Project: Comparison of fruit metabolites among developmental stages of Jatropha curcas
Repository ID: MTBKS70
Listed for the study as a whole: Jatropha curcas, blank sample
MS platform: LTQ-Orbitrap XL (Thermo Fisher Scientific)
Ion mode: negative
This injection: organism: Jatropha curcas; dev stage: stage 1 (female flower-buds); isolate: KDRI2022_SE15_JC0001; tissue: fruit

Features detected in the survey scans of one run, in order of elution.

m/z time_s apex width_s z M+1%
438.096 496 1.7e5 40 - -
157.025 496 1.4e5 34 - -
145.014 497 1.0e6 7 1 6
384.078 497 3.8e5 44 - -
522.153 497 2.3e5 23 - -
865.295 497 1.7e5 49 - -
660.396 497 1.5e5 51 1 19
173.045 499 6.7e5 32 1 8
875.324 499 5.3e5 47 1 35
1145.684 503 4.0e5 51 1 63
742.066 503 3.1e5 19 - -
407.046 505 5.0e5 21 1 16
171.030 505 3.0e5 25 - -
528.164 505 2.8e5 42 - -
491.160 506 1.8e5 19 - -
394.107 508 9.0e5 49 - -
568.070 508 7.6e5 44 1 23
698.213 508 2.9e5 47 - -
1179.430 508 2.1e5 87 - -
128.959 508 1.8e5 18 - -
1448.787 508 1.6e5 49 1 91
659.393 510 3.7e5 47 - -
442.924 510 1.9e5 44 1 21
399.024 510 1.7e5 47 - -
783.239 510 1.6e5 21 1 37
1033.345 510 1.4e5 28 1 35
1178.427 513 3.4e5 83 - -
1059.322 513 2.6e5 25 1 44
962.495 513 1.5e5 37 - -
304.112 513 1.4e5 47 1 18
697.210 515 8.2e5 44 - -
207.059 515 8.0e5 46 - -
440.927 515 4.4e5 44 1 22
438.930 515 4.1e5 37 - -
350.097 515 1.7e5 47 1 19
331.066 517 1.5e5 25 - -
482.159 519 6.0e5 14 1 26
395.110 519 1.6e5 47 - -
353.019 520 3.1e5 14 1 16
267.108 520 3.1e5 12 - -
313.113 520 2.9e5 14 1 14
363.033 522 1.5e5 10 - -
395.046 524 1.9e5 17 1 19
650.983 529 1.4e5 32 - -
523.092 531 1.8e5 30 - -
191.025 531 1.6e5 10 - -
135.030 532 1.4e5 20 - -
423.000 532 1.4e5 32 - -
405.027 534 6.5e5 32 - -
191.024 534 3.6e5 20 - -
407.003 534 3.3e5 34 - -
613.027 536 1.0e6 27 1 21
173.009 536 6.0e5 23 1 7
288.986 536 4.1e5 32 1 9
628.991 536 2.3e5 29 1 23
191.010 536 1.7e5 17 - -
627.983 537 3.5e5 23 - -
435.957 537 2.5e5 32 - -
599.030 537 2.5e5 23 1 24
191.023 539 6.1e5 13 - -
191.015 539 3.8e5 17 - -
191.028 539 1.5e5 13 - -
997.440 539 1.4e5 27 1 48
191.012 541 2.5e5 12 - -
191.026 541 2.5e5 13 - -
1021.344 542 1.1e6 34 - -
597.053 542 2.9e5 25 1 25
422.005 542 2.6e5 32 - -
1022.348 547 4.9e5 32 1 33
805.414 549 4.7e5 39 1 42
101.024 551 3.8e5 13 - -
581.097 558 1.4e5 24 - -
929.260 561 1.9e5 22 1 49
207.059 563 7.3e5 14 1 10
160.956 564 1.3e6 27 - -
162.953 564 8.2e5 39 - -
384.078 564 3.1e5 21 1 18
698.213 564 2.7e5 22 - -
1059.322 564 2.2e5 14 1 43
101.024 566 3.7e5 27 - -
783.239 566 1.7e5 22 - -
394.107 568 8.2e5 26 1 21
875.323 568 6.0e5 24 1 35
440.927 568 4.7e5 24 1 15
659.392 568 3.9e5 26 1 38
438.930 568 3.5e5 22 - -
399.024 568 1.5e5 24 - -
207.059 570 8.2e5 12 1 9
697.210 570 8.0e5 24 - -
568.070 570 6.7e5 22 1 32
1178.426 570 3.5e5 22 1 53
528.164 570 2.1e5 21 1 25
215.032 570 1.9e5 22 - -
865.295 570 1.6e5 21 1 62
1448.787 570 1.4e5 21 - -
389.071 571 1.9e5 22 1 19
304.112 571 1.4e5 24 - -
605.191 573 7.4e5 7 1 27
1145.683 573 3.8e5 26 1 61
721.202 573 2.9e5 9 1 28
797.218 573 1.5e5 9 - -
346.055 575 8.4e5 7 - -
538.081 575 2.9e5 9 - -
529.103 575 1.8e5 7 - -
723.218 577 1.3e6 7 - -
662.100 577 1.1e6 5 - -
180.052 577 7.4e5 7 - -
283.103 577 3.9e5 7 - -
482.159 577 3.8e5 7 - -
313.113 577 3.4e5 7 - -
737.234 577 2.6e5 5 - -
549.165 577 2.3e5 5 - -
160.061 577 2.2e5 24 - -
269.087 577 2.1e5 7 - -
927.281 577 1.9e5 7 - -
915.245 578 4.3e5 7 - -
1091.313 578 2.9e5 5 1 54
695.187 578 2.6e5 9 - -
135.030 578 2.3e5 9 - -
929.261 578 2.3e5 7 - -
171.030 578 2.2e5 7 - -
191.015 582 4.3e5 8 - -
191.016 582 3.5e5 10 - -
523.093 582 2.7e5 8 1 21
191.024 582 2.1e5 15 - -
154.998 582 1.4e5 12 - -
613.028 583 6.9e5 13 1 22
173.009 583 6.3e5 12 - -
581.098 585 4.2e5 13 1 23
288.986 585 3.5e5 13 - -
627.983 585 3.0e5 10 1 58
597.054 585 2.7e5 13 1 24
407.004 585 2.6e5 15 - -
599.030 585 2.0e5 12 1 23
421.001 586 1.3e6 15 1 13
1021.345 586 1.1e6 15 1 42
405.028 586 5.5e5 15 1 16
805.414 586 3.7e5 17 1 41
913.229 586 2.3e5 10 1 35
435.957 586 2.1e5 13 1 29
147.030 592 4.1e5 24 - -
389.071 593 1.7e5 14 - -
295.103 595 3.0e5 14 - -
160.061 598 1.2e6 14 1 4
159.030 598 7.3e5 14 1 5
509.169 600 1.5e5 30 - -
133.014 602 8.8e5 123 - -
254.114 604 3.4e5 12 - -
174.040 605 1.4e5 42 - -
331.066 607 4.6e5 18 1 19
283.103 607 2.6e5 11 - -
386.075 607 2.0e5 102 1 16
158.046 607 1.8e5 14 - -
477.143 607 1.8e5 16 1 25
269.069 607 1.4e5 11 - -
191.056 609 7.6e5 168 - -
865.295 611 2.2e5 162 - -
353.019 611 1.4e5 26 - -
232.046 613 2.7e5 18 - -
482.159 613 2.4e5 25 1 25
188.056 613 2.1e5 16 - -
384.092 614 2.4e5 12 - -
177.040 616 6.3e5 32 1 6
1319.647 620 1.6e5 100 - -
697.210 621 1.2e6 102 1 33
394.107 621 1.1e6 107 - -
570.067 621 6.3e5 106 1 31
266.964 621 4.8e5 151 - -
1178.427 621 4.7e5 160 1 57
442.924 621 3.1e5 104 1 16
962.496 621 1.9e5 76 - -
128.959 621 1.9e5 99 - -
243.098 621 1.4e5 12 - -
204.087 623 1.1e6 12 1 10
264.967 623 8.6e5 123 - -
553.195 623 1.6e5 12 - -
172.061 625 3.0e5 16 - -
569.073 630 2.5e5 107 - -
477.143 630 2.0e5 12 - -
384.078 632 4.9e5 102 - -
528.164 632 2.7e5 104 - -
350.097 632 2.2e5 107 - -
167.021 635 1.4e5 14 - -
173.009 637 4.7e5 21 - -
649.098 637 2.3e5 14 - -
151.007 639 1.7e5 18 - -
232.046 642 3.1e5 12 - -
188.056 642 2.2e5 12 - -
568.070 644 1.0e6 102 - -
222.956 644 5.2e5 172 - -
389.071 644 4.5e5 14 1 14
395.110 644 2.2e5 102 - -
215.032 646 2.5e5 81 - -
399.024 646 1.8e5 91 - -
180.059 646 1.7e5 175 - -
169.025 648 2.7e5 11 - -
172.061 648 2.3e5 14 - -
1448.787 648 2.0e5 104 - -
659.392 649 5.7e5 116 1 33
1146.687 649 3.3e5 106 - -
